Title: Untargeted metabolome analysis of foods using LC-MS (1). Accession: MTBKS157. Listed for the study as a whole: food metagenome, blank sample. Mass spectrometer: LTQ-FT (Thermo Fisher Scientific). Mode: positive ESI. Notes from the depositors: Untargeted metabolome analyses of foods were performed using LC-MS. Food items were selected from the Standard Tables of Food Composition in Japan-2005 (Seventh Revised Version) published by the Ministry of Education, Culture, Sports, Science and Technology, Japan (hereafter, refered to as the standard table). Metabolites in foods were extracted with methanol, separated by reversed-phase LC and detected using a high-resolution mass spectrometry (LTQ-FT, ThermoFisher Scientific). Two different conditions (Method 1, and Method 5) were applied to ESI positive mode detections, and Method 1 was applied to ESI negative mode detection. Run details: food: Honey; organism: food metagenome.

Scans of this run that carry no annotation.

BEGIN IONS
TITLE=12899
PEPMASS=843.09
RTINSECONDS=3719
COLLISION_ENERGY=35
747.1084 100
770.0244 78
662.2199 50
379.6872 25
712.3312 20
470.6816 12
END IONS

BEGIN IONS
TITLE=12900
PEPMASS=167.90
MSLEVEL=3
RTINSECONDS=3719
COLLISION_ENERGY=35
150.0445 100
125.9072 75
110.0461 72
137.9781 39
126.9975 16
140.1174 6
93.8042 4
122.1794 4
98.0203 3
98.7918 3
END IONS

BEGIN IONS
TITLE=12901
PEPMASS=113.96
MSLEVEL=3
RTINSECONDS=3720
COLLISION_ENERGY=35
95.9435 100
END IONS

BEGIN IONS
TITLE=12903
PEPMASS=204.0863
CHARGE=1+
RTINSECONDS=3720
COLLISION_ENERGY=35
167.8909 100
113.9430 63
186.0991 29
137.9546 28
125.9713 21
95.9505 16
144.0004 15
155.9452 14
149.8964 10
126.8475 3
END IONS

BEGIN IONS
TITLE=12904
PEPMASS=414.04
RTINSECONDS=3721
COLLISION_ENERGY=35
324.0855 100
396.2856 22
395.0819 10
371.7774 8
299.0253 7
327.3818 6
369.2446 5
240.9948 5
251.2897 5
301.2938 4
END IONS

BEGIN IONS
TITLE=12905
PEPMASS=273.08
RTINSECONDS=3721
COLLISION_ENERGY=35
152.9529 100
146.9702 91
255.1090 13
188.9789 13
237.1833 9
263.8629 7
118.9669 6
178.9435 5
230.9989 5
241.1718 5
END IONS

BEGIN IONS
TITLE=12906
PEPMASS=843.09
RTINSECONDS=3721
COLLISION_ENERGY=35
689.2045 100
593.3149 96
824.6729 53
746.5916 45
531.3053 36
825.4206 23
663.2520 17
END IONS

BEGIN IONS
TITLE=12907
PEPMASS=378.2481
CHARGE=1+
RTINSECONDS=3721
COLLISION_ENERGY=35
360.0770 100
361.1238 55
288.2842 35
137.0509 24
342.2404 24
343.1152 23
289.1257 15
347.2114 15
151.1012 10
166.1703 10
END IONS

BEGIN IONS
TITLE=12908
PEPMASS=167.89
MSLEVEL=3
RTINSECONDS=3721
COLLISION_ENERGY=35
126.0351 100
149.9512 86
109.9521 77
138.0868 19
127.0539 14
122.0295 12
107.8255 10
93.8469 6
END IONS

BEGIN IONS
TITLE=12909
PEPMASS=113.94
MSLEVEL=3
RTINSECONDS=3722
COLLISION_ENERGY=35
95.9792 100
95.3145 14
END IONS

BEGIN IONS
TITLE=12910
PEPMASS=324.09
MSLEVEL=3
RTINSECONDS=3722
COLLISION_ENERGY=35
306.0328 100
288.0631 66
270.0852 30
263.9110 13
END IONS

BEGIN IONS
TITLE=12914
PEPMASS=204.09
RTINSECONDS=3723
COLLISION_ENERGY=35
167.9670 100
113.8987 63
186.0830 44
138.0028 31
143.9317 20
126.0559 18
156.0172 16
95.9133 16
149.9559 10
161.9833 3
END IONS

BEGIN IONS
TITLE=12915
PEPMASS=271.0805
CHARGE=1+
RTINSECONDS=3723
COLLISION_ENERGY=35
153.0306 100
147.0396 96
231.1283 12
255.2631 11
178.9749 10
189.0429 6
END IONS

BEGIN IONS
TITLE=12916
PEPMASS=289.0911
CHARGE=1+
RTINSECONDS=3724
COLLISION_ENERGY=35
271.0866 100
127.0306 68
279.9659 30
253.0461 29
244.1054 18
200.0197 13
222.9951 11
229.0264 10
136.9723 8
185.1231 8
END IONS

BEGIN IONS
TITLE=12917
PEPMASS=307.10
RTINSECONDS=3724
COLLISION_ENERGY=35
289.0909 100
144.9068 27
246.8542 13
207.1825 12
290.0323 11
263.0970 10
270.9966 9
240.9132 9
261.2352 8
248.1201 6
END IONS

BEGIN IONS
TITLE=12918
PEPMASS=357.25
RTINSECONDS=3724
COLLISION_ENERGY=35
339.2227 100
321.2214 8
167.1542 7
276.1814 4
267.1260 3
348.3375 3
END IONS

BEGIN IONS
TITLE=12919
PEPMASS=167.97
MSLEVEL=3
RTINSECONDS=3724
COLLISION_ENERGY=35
126.0424 100
110.0541 63
149.9738 40
137.9755 31
126.9751 14
139.9271 8
124.9511 3
98.0184 3
END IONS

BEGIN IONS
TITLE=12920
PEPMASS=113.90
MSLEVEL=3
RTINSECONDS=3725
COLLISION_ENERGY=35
95.9494 100
END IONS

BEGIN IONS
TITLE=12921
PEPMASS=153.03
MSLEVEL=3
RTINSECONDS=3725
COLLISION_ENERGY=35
66.8250 100
124.9710 32
END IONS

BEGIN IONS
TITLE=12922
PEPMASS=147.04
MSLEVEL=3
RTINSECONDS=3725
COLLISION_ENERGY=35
119.0602 100
END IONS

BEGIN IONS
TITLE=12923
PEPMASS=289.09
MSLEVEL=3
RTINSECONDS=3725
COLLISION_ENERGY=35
242.9991 100
261.2722 100
271.1089 58
127.2643 48
218.9746 44
199.0979 31
197.1802 27
86.1035 24
161.3103 21
215.2899 17
END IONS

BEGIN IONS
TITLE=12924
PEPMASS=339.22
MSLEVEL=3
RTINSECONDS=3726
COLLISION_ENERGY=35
321.3093 100
173.1391 25
285.3518 13
171.1391 7
279.3907 4
227.1672 4
END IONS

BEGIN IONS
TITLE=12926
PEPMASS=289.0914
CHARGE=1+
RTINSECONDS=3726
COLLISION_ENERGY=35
271.1536 100
252.9462 34
126.8434 32
243.2412 17
200.0788 11
211.0275 10
223.0515 10
94.8705 7
108.9321 7
144.8838 6
END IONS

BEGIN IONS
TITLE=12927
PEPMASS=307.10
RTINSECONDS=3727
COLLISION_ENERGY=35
288.8938 100
144.9636 42
271.0100 36
261.0608 33
235.0004 10
116.9984 9
242.9268 6
258.9650 6
230.9750 6
290.1917 5
END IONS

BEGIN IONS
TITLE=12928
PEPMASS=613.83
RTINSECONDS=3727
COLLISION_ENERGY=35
439.5687 100
508.3146 76
325.2395 41
END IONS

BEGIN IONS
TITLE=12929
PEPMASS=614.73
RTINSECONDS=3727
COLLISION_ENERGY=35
443.3550 100
524.6102 58
380.4279 56
453.3139 33
571.0420 24
438.4775 18
515.4205 15
533.2267 14
596.3941 14
339.3469 12
END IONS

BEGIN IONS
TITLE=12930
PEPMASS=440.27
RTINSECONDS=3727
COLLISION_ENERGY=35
422.2945 100
404.6620 57
316.2173 42
423.3744 42
387.1613 30
399.1013 26
395.0392 24
405.3808 18
409.7260 16
349.7709 15
END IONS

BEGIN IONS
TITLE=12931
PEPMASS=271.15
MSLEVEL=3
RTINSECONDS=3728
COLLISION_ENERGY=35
253.0611 100
235.4037 29
165.1452 25
190.0539 25
234.7318 18
181.1427 18
145.0102 11
213.2014 10
170.1671 6
END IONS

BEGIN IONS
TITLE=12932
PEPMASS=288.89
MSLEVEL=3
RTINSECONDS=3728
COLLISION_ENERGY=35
271.0928 100
123.0015 13
211.2310 10
199.4237 7
260.4789 7
END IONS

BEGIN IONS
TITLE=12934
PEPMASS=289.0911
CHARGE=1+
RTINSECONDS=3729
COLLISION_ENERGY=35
271.0668 100
126.9396 56
253.0871 37
243.0548 24
144.9981 19
200.1612 18
229.2224 14
280.0784 13
211.0001 13
123.0690 11
END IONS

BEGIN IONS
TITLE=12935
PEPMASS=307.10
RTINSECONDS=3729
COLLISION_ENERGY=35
289.1222 100
145.0023 70
271.1144 27
286.8381 14
180.9373 12
259.8375 12
225.2521 8
261.1370 8
253.2313 6
258.7299 5
END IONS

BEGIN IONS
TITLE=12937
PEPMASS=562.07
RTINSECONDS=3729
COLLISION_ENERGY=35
543.4008 100
525.5144 51
516.6308 30
544.9889 29
475.8647 18
414.1219 18
522.7209 12
501.8395 9
513.2180 7
188.7776 4
END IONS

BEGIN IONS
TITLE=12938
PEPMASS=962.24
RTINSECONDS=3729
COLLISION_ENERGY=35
696.5893 100
END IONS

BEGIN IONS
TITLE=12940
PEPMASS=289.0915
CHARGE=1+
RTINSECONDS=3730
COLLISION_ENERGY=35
199.9920 100
281.1575 17
191.0557 4
272.2969 3
END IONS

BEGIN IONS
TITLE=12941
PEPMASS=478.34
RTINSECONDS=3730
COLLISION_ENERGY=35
460.3805 100
442.4451 12
340.3132 5
146.8277 3
387.9702 3
END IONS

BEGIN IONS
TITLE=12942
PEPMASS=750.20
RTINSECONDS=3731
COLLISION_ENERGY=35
583.3024 100
637.5832 62
553.8743 48
731.1730 45
663.3268 29
567.7257 25
732.1585 20
602.4492 16
588.2926 13
675.9716 13
END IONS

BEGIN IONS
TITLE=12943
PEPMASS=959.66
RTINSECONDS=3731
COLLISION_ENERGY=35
778.9138 100
END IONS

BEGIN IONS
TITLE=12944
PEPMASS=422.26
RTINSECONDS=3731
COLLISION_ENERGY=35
404.2647 100
386.8904 39
369.4101 37
405.1108 34
390.9933 30
283.3278 28
296.1663 25
279.1992 20
262.8825 19
332.2876 16
END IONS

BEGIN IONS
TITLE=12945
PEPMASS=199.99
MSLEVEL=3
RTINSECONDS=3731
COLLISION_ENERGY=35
190.9975 100
170.0049 30
154.9555 23
182.1535 12
160.9686 9
END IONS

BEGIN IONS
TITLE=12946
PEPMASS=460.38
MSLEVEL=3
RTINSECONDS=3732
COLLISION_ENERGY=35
442.3021 100
340.4141 31
206.0148 12
424.4226 11
382.3145 9
394.4115 9
322.4312 5
188.2799 4
END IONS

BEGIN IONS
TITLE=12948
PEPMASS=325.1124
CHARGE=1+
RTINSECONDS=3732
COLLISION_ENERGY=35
288.9316 100
268.1648 75
269.2251 62
307.0847 28
270.9983 23
288.2924 19
162.8474 14
258.8638 12
144.9406 11
252.9590 9
END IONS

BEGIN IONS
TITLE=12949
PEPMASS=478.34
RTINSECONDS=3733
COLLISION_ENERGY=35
460.3159 100
442.3364 19
206.2031 9
461.2984 8
360.3716 8
359.1343 7
187.9039 6
192.1063 4
307.2173 4
443.2023 4
END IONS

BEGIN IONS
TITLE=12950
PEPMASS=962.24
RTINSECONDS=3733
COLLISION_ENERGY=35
943.7911 100
END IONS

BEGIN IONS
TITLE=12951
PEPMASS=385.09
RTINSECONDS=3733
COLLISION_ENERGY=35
294.9349 100
367.1494 89
325.0558 42
348.6679 22
349.2845 22
277.0766 17
306.8844 12
265.1158 10
296.3452 9
364.4385 6
END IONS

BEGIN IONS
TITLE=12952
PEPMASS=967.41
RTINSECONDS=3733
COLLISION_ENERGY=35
337.4489 100
END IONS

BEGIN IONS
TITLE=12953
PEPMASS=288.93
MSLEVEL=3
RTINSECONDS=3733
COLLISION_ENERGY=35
108.9960 100
242.7328 96
189.1817 49
229.1748 33
253.0580 30
213.1337 21
END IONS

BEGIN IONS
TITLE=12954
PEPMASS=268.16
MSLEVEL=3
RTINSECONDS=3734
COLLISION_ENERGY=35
212.1521 100
253.0159 8
END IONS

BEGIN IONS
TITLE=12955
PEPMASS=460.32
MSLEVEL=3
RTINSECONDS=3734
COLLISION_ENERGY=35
442.3560 100
340.2603 19
424.4203 13
382.2918 10
206.0992 8
322.2982 5
406.4155 4
316.5289 3
346.3455 3
END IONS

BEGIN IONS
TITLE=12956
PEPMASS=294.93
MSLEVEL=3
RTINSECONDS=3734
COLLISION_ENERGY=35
276.8876 100
181.2954 17
END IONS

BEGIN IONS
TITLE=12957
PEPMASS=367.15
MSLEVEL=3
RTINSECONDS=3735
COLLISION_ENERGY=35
349.2220 100
337.2249 16
173.3260 12
277.2518 10
331.4656 9
301.1027 8
205.0475 8
109.1598 7
307.0951 5
END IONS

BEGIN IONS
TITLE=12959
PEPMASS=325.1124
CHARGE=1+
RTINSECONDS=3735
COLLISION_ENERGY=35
268.1492 100
288.8702 95
269.3020 45
307.0536 27
271.0405 26
258.8219 15
253.0743 9
247.0828 7
162.8221 6
279.0278 5
END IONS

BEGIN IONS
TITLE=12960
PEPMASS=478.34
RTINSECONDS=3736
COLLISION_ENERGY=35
460.3388 100
442.2496 12
340.3912 4
END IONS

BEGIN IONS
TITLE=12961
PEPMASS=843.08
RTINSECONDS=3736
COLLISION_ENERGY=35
650.4026 100
729.8585 67
596.8895 63
341.3067 49
458.4798 38
376.0331 29
526.1906 29
END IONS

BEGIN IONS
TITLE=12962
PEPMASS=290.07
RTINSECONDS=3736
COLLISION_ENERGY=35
199.9760 100
281.0315 12
272.2300 7
END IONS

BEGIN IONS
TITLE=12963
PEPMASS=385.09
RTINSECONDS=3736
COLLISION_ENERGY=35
367.1924 100
325.0480 90
294.8495 72
349.1309 67
277.0935 58
283.2768 17
253.2086 16
340.1631 13
222.1146 7
289.8976 6
END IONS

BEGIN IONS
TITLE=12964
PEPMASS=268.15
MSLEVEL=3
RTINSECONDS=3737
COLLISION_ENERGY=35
212.2014 100
252.1323 32
184.0925 6
END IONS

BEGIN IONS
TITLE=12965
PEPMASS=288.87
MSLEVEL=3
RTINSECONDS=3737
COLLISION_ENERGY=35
253.0283 100
174.9319 98
243.0571 82
286.1006 42
147.0604 32
271.0728 30
164.9505 23
258.4034 22
229.4804 15
END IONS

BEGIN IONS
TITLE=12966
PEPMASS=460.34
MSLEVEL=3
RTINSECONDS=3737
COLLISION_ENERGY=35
442.3452 100
424.4364 35
206.1110 20
340.5160 17
364.5105 15
382.3287 15
348.1276 7
263.3023 5
334.4479 5
406.2610 4
END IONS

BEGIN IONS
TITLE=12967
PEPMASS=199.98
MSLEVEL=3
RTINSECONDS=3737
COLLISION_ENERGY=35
191.0645 100
169.9287 30
155.0499 22
182.0020 13
145.9934 11
160.9995 7
182.6426 3
END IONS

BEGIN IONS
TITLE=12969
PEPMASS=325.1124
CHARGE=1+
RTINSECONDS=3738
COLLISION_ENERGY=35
268.1310 100
288.8458 95
269.2576 51
307.0969 29
270.9513 24
258.8846 14
162.8248 14
252.9394 9
144.8845 6
246.9150 5
END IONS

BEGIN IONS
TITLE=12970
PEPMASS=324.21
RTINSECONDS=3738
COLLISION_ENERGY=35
268.2526 100
212.1096 4
END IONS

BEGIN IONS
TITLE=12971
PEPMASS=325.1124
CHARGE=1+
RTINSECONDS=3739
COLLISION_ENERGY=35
270.2468 100
290.3142 56
308.3745 55
269.2682 49
215.2074 44
281.1246 24
280.0626 18
263.8147 17
309.1433 16
248.0730 13
END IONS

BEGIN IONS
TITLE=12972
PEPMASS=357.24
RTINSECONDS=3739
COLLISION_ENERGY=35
339.3192 100
321.2608 9
279.3011 4
340.2635 3
END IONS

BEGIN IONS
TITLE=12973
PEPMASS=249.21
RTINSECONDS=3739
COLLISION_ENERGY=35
172.9415 100
114.8946 40
231.1459 37
117.0563 27
174.9521 17
213.0216 8
207.1621 7
238.0756 6
218.1306 4
193.0060 4
END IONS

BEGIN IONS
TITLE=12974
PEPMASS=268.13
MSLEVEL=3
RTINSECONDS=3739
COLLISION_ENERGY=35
212.0849 100
252.1681 5
END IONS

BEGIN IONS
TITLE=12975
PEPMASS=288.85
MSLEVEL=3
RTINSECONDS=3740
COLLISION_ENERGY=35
271.1703 100
261.2667 56
223.0249 52
END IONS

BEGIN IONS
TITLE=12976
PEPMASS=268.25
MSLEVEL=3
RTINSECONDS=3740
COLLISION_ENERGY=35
212.0757 100
252.1195 6
END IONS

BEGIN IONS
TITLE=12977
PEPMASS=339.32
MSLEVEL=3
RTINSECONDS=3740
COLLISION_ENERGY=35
321.2458 100
210.8435 17
163.1556 14
121.1083 13
184.1058 11
175.1383 10
227.1599 8
296.8463 7
123.4139 4
245.0240 3
END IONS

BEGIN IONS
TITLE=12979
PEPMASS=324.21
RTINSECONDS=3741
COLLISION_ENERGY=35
268.1490 100
END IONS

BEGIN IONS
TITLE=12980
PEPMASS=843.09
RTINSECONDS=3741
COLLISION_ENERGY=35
807.4355 100
728.0912 36
496.3826 22
458.5020 20
798.1862 18
768.3246 14
825.2040 12
761.4194 11
END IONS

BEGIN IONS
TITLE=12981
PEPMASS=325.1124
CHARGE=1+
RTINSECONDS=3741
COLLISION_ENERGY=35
269.2521 100
289.9202 92
308.0476 50
236.1132 44
270.0896 24
233.1480 14
259.8904 14
128.1352 11
179.1610 10
308.9103 9
END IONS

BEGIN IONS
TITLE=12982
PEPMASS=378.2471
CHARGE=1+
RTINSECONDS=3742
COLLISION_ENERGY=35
360.1429 100
361.0205 85
342.8958 68
238.1712 48
221.1284 33
208.9647 32
263.0729 26
113.0556 25
348.3750 21
226.1152 16
END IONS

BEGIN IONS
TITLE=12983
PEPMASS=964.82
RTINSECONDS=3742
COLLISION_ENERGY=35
921.2702 100
800.5151 87
641.5349 69
946.1721 64
652.0316 61
905.4684 36
496.2740 34
419.4326 34
920.0654 17
551.3887 14
END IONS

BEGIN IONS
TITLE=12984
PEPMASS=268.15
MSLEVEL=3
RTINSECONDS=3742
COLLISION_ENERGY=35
212.1572 100
252.0109 4
END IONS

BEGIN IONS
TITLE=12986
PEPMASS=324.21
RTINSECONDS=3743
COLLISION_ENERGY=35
268.1703 100
306.3560 4
END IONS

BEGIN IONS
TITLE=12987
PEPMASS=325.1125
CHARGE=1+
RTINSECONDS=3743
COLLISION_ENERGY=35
269.2160 100
290.0984 55
268.2536 43
308.2327 37
270.2996 33
236.1743 16
163.9363 11
245.1632 11
271.9536 11
280.2220 8
END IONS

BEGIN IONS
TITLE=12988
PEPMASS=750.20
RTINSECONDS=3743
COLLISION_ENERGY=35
669.2573 100
234.2425 26
426.3609 24
714.8748 22
561.2802 11
630.1772 11
660.2031 9
END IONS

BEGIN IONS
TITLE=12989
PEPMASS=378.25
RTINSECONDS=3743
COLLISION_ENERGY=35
360.1468 100
361.2444 66
343.2589 44
342.4081 37
287.8282 30
243.2511 16
298.8972 14
369.7831 14
126.0199 14
329.9467 12
END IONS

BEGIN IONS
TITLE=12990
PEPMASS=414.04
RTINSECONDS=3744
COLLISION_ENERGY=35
395.3305 100
396.3065 65
324.0827 51
257.2161 28
294.0462 22
314.6823 19
172.9438 12
325.4058 11
371.3692 11
305.0989 11
END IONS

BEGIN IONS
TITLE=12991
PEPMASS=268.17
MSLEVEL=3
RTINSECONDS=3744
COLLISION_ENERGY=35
212.0737 100
252.1853 7
END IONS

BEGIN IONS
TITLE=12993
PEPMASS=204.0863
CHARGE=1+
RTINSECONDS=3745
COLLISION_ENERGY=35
167.9429 100
114.0247 65
186.0690 34
137.9623 31
125.9087 25
143.9668 18
156.0086 17
95.9078 16
149.9384 8
127.0214 4
END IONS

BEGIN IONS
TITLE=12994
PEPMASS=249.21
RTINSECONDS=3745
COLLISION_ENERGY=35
172.9022 100
231.1205 36
114.9228 26
203.1447 22
100.8624 7
189.0673 7
221.1947 7
240.1861 6
185.0233 5
195.0674 4
END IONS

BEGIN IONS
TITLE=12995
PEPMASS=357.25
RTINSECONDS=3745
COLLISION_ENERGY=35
339.1513 100
278.2134 17
309.1047 11
293.0970 10
315.8272 10
253.0121 7
131.1162 6
191.0916 4
267.1346 3
END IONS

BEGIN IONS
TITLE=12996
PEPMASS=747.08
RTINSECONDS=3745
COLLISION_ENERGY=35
728.4313 100
595.5106 100
567.4566 78
453.0108 44
729.1478 34
585.3392 32
END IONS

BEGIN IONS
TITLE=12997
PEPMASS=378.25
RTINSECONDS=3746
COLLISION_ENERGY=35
360.2961 100
343.1714 33
342.0923 23
329.1573 19
289.3397 16
191.1780 14
291.1698 13
258.1480 11
165.9829 10
152.9415 10
END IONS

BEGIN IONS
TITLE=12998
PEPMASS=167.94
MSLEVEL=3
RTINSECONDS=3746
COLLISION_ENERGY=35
150.0256 100
110.0000 99
126.0195 82
137.9983 26
126.9465 20
121.9990 10
140.1980 6
93.7109 4
END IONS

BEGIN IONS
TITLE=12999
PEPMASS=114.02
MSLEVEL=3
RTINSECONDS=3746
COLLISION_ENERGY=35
95.9427 100
END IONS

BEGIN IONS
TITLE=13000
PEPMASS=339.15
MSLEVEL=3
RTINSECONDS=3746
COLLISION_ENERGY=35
321.2523 100
245.3601 13
119.0067 8
173.0641 5
227.7787 4
156.9298 4
237.4476 4
145.0784 4
175.3360 4
318.1646 4
END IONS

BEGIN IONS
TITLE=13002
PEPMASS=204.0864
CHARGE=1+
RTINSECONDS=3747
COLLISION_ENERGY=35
167.9784 100
113.9487 57
185.9939 32
138.0091 27
156.0791 17
144.0337 16
95.9514 15
125.9562 15
150.0251 5
127.0958 4
END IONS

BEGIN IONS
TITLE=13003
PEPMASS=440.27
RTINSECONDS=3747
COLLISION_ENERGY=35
422.4582 100
338.2193 21
351.2200 18
322.9831 16
186.9673 13
162.8338 13
343.3689 9
394.1692 8
367.9767 7
334.3029 7
END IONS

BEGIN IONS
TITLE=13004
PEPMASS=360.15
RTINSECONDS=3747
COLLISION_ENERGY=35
341.9284 100
324.8012 67
275.1172 11
343.1080 10
224.0706 9
311.0183 7
318.9482 6
270.1090 6
221.1943 6
313.7532 5
END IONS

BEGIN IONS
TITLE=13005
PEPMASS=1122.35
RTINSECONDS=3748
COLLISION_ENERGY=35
878.1239 100
879.1970 68
990.1240 31
890.0756 24
827.4351 20
1078.8197 19
328.7580 19
344.1630 15
443.0436 14
891.3278 13
END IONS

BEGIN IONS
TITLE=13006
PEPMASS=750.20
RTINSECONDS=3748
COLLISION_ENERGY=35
731.6239 100
718.2598 33
518.2572 30
640.1713 24
656.2213 12
467.4592 10
580.5725 10
677.5993 7
564.0551 4
END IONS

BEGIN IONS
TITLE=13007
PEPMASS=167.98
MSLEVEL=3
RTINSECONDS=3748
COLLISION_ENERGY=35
149.9709 100
109.9566 89
126.0546 52
137.9518 33
126.9333 13
140.1863 11
125.4073 11
121.9980 6
123.9376 6
69.9577 3
END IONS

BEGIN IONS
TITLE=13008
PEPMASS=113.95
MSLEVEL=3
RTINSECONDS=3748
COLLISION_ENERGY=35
95.9424 100
END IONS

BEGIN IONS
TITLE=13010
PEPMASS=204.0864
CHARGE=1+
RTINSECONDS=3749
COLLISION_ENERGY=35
113.9033 100
167.9219 99
186.0738 53
137.9520 32
95.9127 31
125.9087 26
143.9367 25
156.0769 20
149.9400 17
126.8371 6
END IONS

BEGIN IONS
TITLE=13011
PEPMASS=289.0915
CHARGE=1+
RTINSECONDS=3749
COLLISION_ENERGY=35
271.1214 100
126.9353 35
280.2553 30
243.0208 20
253.2109 19
261.0386 14
211.2461 14
200.1726 13
244.1247 11
145.0194 8
END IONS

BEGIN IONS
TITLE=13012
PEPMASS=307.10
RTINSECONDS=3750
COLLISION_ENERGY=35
289.0940 100
270.9910 42
145.0143 41
261.1581 23
251.0031 16
217.1622 15
180.8436 14
126.9833 11
263.1030 9
235.1532 8
END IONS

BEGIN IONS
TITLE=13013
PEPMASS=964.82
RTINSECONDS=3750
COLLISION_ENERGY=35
671.2575 100
END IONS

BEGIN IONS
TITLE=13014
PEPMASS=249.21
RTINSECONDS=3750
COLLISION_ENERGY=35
172.8512 100
231.1237 30
114.8420 29
174.9820 12
156.9419 5
158.9172 5
206.1044 4
END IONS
